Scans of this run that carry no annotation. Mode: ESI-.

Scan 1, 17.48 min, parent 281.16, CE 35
196.46:100 240.24:100 260.38:96 192.57:83 233.99:53 164.48:20 145.94:17 177.19:17 216.05:16 152.33:14 220.73:14 204.28:10 132.46:9 136.26:9 158.37:9 180.21:9 174.28:7 176.40:6 209.04:6 194.85:4 171.18:3

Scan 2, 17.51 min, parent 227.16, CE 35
154.25:100 162.32:75 142.35:45 136.27:33 206.43:28 186.25:22 178.85:20 138.09:18 166.23:13 150.21:9 198.83:9 208.29:9 180.24:8 114.47:7 198.17:7 205.83:6 182.40:4 140.35:3 143.24:3 171.26:2

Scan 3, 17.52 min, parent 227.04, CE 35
154.26:100 162.29:50 142.30:37 186.38:20 163.12:19 180.26:19 140.43:17 206.28:16 178.47:16 198.46:12 138.28:11 166.35:11 108.54:10 168.26:7 182.52:7 134.69:6

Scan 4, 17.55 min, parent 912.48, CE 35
446.37:100 799.71:100 732.70:60 368.07:40 432.33:40 460.51:40 356.30:33 626.54:27 633.86:27 651.69:20 590.58:13

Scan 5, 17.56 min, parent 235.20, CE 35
171.43:100 214.42:67 216.27:53 130.66:47 194.39:32 170.54:28 146.43:25 136.00:23 134.31:16 217.56:15 142.17:14 190.34:14 206.33:14 168.51:12 166.32:12 148.30:11 132.14:10 130.23:8 186.69:8 151.03:5 188.19:5 207.10:4

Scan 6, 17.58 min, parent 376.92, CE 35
356.37:100 316.39:95 336.38:73 292.43:31 232.47:28 312.53:26 358.40:26 328.38:24 224.36:19 308.42:17 212.32:16 134.25:14 252.50:14 296.46:13 348.38:12 228.37:11 194.19:10 116.18:8 288.18:8 243.98:8 180.37:7 188.34:7 214.63:7 242.19:7 166.62:7 286.34:7 202.37:6 276.20:6 332.22:6 225.92:6 290.01:5 210.20:5 240.07:5 266.28:4 223.13:4 250.28:4

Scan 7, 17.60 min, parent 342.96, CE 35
322.46:100 302.31:49 298.05:30 324.45:26 258.26:19 214.33:18 266.46:18 282.36:18 238.20:17 210.29:15 230.49:15 236.19:14 146.28:13 198.37:12 192.49:12 256.40:12 218.32:10 270.15:10 154.21:9 254.45:9 170.31:8 190.60:8 235.12:8 150.00:8 168.18:8 304.38:7 314.39:6 214.92:5 294.24:3 276.19:3 297.09:3 202.25:3 204.17:3

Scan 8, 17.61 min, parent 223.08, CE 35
182.50:100 140.26:48 176.42:32 108.47:29 116.44:27 202.28:22 155.40:21 154.68:18 204.63:15 174.17:14 178.25:12 118.30:10 194.34:8 130.41:7 136.51:7 150.30:7 108.12:3

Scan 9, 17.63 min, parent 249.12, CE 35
228.28:100 249.22:47 164.55:38 184.53:38 204.82:21 116.35:13 160.41:13 165.45:13 168.38:13 176.57:13 180.30:13

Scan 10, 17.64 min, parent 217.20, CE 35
176.29:100 196.42:91 156.54:76 132.22:57 152.30:49 171.25:43 188.67:25 198.24:24 128.48:17 170.55:16 126.26:15 153.22:13 114.36:11 172.74:11 133.05:11 168.94:9 189.69:9 148.30:8 144.82:5 188.14:5

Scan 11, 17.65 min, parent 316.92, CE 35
276.37:100 164.29:76 212.33:67 232.29:63 288.16:59 256.45:52 192.06:48 210.43:48 112.27:39 188.22:39 148.40:37 136.35:33 140.07:33 296.37:30 214.20:26 214.75:26 258.58:26 116.31:24 204.51:24 228.70:22 186.60:20 298.29:20 193.44:17 194.79:17 169.02:13 235.85:13

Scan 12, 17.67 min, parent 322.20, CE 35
147.34:100 303.36:52 134.04:51 237.65:14 242.69:11 234.14:8 302.24:8 322.48:8 116.18:6 168.42:6 210.42:6 258.21:5

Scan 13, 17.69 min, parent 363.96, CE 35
343.42:100 323.32:69 118.19:46 303.32:43 345.41:37 229.29:36 299.64:29 176.24:25 115.31:22 157.97:22 301.24:22 128.36:20 145.26:19 127.71:18 191.16:17 258.24:17 162.36:16 171.36:16 265.30:15 219.53:14 315.35:14 147.20:13 112.16:13 297.60:12 126.56:11 325.20:10 273.98:8 145.95:7 197.13:7 255.00:6 188.11:5 326.22:5 305.36:4 344.42:4

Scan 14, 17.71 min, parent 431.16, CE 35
412.43:100 306.37:72 390.55:66 346.55:63 370.42:53 410.40:36 326.50:31 310.55:27 350.43:23 386.45:23 266.22:22 316.47:20 258.48:17 242.42:16 286.58:15 302.54:14 308.29:13 322.55:12 366.42:12 216.15:11 338.30:11 136.23:10 304.26:10 362.25:10 220.32:8 283.53:8 288.32:8 332.23:8 208.34:8 222.40:8 262.21:7 276.57:7 384.32:6 180.82:6 297.84:5 342.34:5

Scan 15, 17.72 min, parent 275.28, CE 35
190.48:100 254.40:89 231.95:64 162.72:53 257.66:50 142.68:49 234.39:43 210.62:36 182.57:34 275.40:26 206.44:20 226.55:20 202.52:19 230.22:19 120.19:14 132.13:8 228.43:8 116.24:7 162.30:7 200.19:4

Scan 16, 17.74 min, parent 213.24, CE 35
197.32:100 192.52:49 213.58:29 168.43:14 144.12:13 172.23:10 128.29:8 168.01:7 198.37:7 148.32:6 194.29:6 152.50:6 156.28:6 184.43:5 118.10:4 141.06:4 164.31:4 150.18:4 136.41:3 176.21:2

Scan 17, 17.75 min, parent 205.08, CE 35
184.49:100 164.31:59 120.26:53 144.33:40 116.29:30 160.34:22 164.88:16 205.30:14 160.90:11 156.58:10 176.52:8 140.33:6 154.37:6 158.28:4 186.24:4

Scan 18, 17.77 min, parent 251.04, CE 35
230.37:100 210.25:39 166.54:33 178.63:32 146.47:29 202.34:29 186.59:21 232.78:14 214.44:13 158.36:13 190.39:12 206.32:12 160.41:10 148.22:10 162.84:9 182.59:9 232.24:8 174.62:7 168.38:6 222.26:6 144.09:5 142.08:5 191.13:4 215.06:3 167.94:2

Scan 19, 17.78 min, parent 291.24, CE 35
186.37:100 206.36:59 270.45:53 204.31:30 180.36:25 250.43:25 291.36:22 202.38:18 234.48:18 262.23:18 178.68:14 226.56:14 210.47:13 166.38:12 192.60:12 174.26:11 187.23:11 242.50:8 230.09:7 246.07:6 223.23:5 272.23:4 227.10:2

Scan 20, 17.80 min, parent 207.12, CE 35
162.27:100 166.40:27 118.33:26 142.54:25 162.97:10 186.19:10 207.48:8 138.60:6 116.01:4 116.46:3 140.16:3 146.42:3 132.33:2 178.23:2 188.33:2 191.49:2

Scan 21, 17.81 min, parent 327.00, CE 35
306.47:100 242.34:42 266.38:17 286.49:15 194.57:14 222.31:9 198.51:7 176.58:7 190.21:7 258.24:7 192.36:6 246.37:6 281.16:6 200.38:6 308.28:5 134.63:5 152.28:5 153.29:5 178.31:5 218.16:5 298.20:4 174.84:4 244.80:4 278.30:4 226.26:3 124.05:2 138.15:2

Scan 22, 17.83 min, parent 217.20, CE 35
152.27:100 176.31:87 156.27:86 188.27:58 198.37:52 132.26:42 148.39:41 196.43:39 168.30:37 172.29:25 189.50:25 104.40:22 128.27:19 148.94:19 146.42:13 112.05:9 156.96:8 197.14:4 173.19:2

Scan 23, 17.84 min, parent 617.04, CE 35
452.37:100 362.61:98 472.49:97 596.62:97 364.55:94 349.14:90 335.75:87 492.33:82 414.34:73 368.47:65 536.67:65 352.35:63 496.46:61 394.19:56 392.30:53 322.59:52 338.34:48 330.34:47 432.38:47 412.44:45 310.38:42 428.27:40 556.49:40 512.52:37 324.31:35 466.32:35 302.41:34 334.44:34 598.66:34 384.34:32 404.44:32 470.40:32 342.58:29 398.55:29 408.51:29 434.40:29

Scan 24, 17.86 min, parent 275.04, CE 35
254.35:100 170.36:49 142.30:32 232.22:32 230.39:32 116.33:27 234.50:22 214.25:16 126.42:13 228.52:13 205.89:11 194.54:11 186.71:9 120.22:8 146.33:8 190.44:8 210.29:8 214.97:7 275.14:7 246.58:6 189.24:5 207.25:5

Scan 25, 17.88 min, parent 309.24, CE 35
135.31:100 204.34:99 224.34:41 268.40:25 134.09:24 248.29:22 288.32:18 264.23:17 244.29:15 220.43:13 240.34:11 184.30:10 200.31:10 290.40:9 160.50:9 228.14:9 208.54:8 246.21:8 112.22:7 262.42:7 176.41:7 196.42:6 205.15:4 180.15:4 186.22:3 132.14:3 194.91:2

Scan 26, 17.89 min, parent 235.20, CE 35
171.36:100 166.51:81 216.29:51 214.28:37 134.17:31 190.20:26 136.36:25 167.16:22 148.25:18 170.25:18 186.15:15 194.11:15 104.49:13 155.28:12 172.13:12 146.23:9 217.47:9

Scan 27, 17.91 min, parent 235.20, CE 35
216.23:100 194.44:99 214.28:95 150.44:72 171.31:64 170.25:44 190.30:38 166.39:31 206.33:27 134.20:21 186.37:21 102.19:18 176.76:16 136.19:15 142.35:12 126.34:11 171.86:11 217.06:11 144.09:8 148.15:8 121.92:7 129.15:5

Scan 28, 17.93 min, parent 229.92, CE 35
209.31:100 166.62:50 132.20:29 161.34:27 181.22:24 189.39:24 139.32:23 183.54:20 127.17:17 169.42:11 201.49:11 214.77:10 149.62:9 170.18:6 190.02:6 196.22:6 158.85:4

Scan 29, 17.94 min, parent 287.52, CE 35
132.29:100 233.30:91 114.17:83 287.39:38 240.75:24 241.65:18 116.36:16 206.88:15 232.55:15 266.46:13 112.26:12 202.42:10 214.30:8 231.75:8 267.16:5 182.22:4 117.42:2

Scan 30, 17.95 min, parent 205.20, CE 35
184.45:100 164.38:68 120.23:25 116.37:23 156.24:14 140.23:13 176.28:11 124.47:10 160.27:9 119.79:7 142.32:5 205.32:5 162.05:4 158.06:3

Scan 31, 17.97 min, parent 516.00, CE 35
475.94:100 303.47:82 455.42:82 495.36:76 423.12:62 300.28:41 373.05:41 471.68:41 371.41:38 342.36:35 324.14:29 483.67:26 343.75:24 312.39:21 351.16:21 369.45:21 210.49:18 305.33:18 341.55:18 443.55:18 333.02:15 351.70:15 307.20:12 308.54:12 395.30:12 415.20:12 497.28:12 262.23:9 413.22:6 451.38:6

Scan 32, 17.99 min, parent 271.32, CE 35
230.43:100 271.19:90 182.31:78 250.36:43 196.44:41 224.47:37 204.51:35 162.59:31 186.48:24 186.10:22 164.29:18 120.48:16 190.36:16 210.60:16 242.72:16 100.09:14 136.47:12 222.16:10 226.48:10 166.46:8

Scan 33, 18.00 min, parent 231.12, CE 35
132.17:100 210.29:62 190.41:40 184.50:32 145.68:12 203.85:10 140.26:9 170.65:9 115.80:8 112.37:7 182.62:7 202.56:7 156.27:5 186.17:4 132.92:3 138.14:3 142.22:3 151.94:3 158.58:3 166.44:3 182.21:3 154.23:2 171.18:2

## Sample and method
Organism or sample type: Mus musculus
Acquired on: ABI Sciex 5500 QTrap
Time: embryonic day 18.5
Method: EMS with IDA, negative mode, C18
Material: embryonic eye lens
Genotype: wild type
This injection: chromatography: Reversed phase; Thermo Accucore C18 (100 x 4.6mm, 2um); sample source: Eye lens tissue
Title: Deficiency in glutathione peroxidase 4 (GPX4) results in abnormal lens development and newborn cataract
Repository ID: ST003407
